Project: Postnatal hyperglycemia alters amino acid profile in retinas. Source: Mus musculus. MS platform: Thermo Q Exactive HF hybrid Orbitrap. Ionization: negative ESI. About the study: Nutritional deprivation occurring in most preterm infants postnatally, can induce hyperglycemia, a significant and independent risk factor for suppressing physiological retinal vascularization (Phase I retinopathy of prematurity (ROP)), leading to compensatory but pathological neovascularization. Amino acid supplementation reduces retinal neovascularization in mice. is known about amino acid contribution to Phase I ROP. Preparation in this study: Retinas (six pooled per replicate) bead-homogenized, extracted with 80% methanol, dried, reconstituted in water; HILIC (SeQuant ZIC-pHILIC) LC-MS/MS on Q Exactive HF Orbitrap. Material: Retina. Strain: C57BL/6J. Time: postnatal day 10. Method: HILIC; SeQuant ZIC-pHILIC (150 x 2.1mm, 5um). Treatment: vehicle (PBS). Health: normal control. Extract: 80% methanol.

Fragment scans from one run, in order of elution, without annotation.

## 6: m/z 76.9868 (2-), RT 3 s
(76.9868, 7)
(59.9840, 100)

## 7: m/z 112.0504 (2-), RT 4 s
(112.0504, 100)
(110.0351, 1)
(92.4639, 1)
(69.0080, 1)
(66.8941, 1)

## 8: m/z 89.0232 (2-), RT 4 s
(89.0232, 100)
(86.2522, 2)
(71.0124, 3)
(59.0125, 20)

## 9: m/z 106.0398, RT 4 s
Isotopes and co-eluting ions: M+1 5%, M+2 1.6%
(106.0399, 100)
(98.0934, 2)
(87.8848, 2)
(65.0133, 13)
(64.0182, 12)

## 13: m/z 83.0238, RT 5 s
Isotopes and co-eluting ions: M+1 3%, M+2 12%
(83.0238, 100)
(71.4818, 4)
(62.7569, 4)
(57.1716, 4)
(55.4055, 5)

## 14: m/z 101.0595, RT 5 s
(101.0596, 100)
(69.8605, 10)
(57.5827, 7)

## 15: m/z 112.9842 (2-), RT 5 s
(112.9847, 3)
(68.9945, 100)
(61.3069, 1)
(59.3385, 2)

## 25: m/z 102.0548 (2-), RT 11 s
(102.0549, 100)
(100.1250, 7)
(91.8094, 7)
(84.6068, 7)
(84.0444, 12)
(78.2943, 11)
(73.0283, 21)

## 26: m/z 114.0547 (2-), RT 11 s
(114.0548, 100)
(100.4154, 4)
(68.8626, 4)
(62.3377, 4)

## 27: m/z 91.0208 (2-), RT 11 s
(106.1390, 2)
(97.1643, 2)
(93.0001, 49)
(91.0207, 12)
(88.3854, 2)
(75.9608, 6)
(74.9895, 100)
(61.0466, 2)
(59.9661, 14)
(59.0125, 7)

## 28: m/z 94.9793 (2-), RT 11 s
(94.9794, 27)
(76.9688, 100)
(65.1089, 2)
(60.1438, 1)

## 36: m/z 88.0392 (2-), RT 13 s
(88.0392, 100)
(71.5032, 9)
(70.6732, 9)
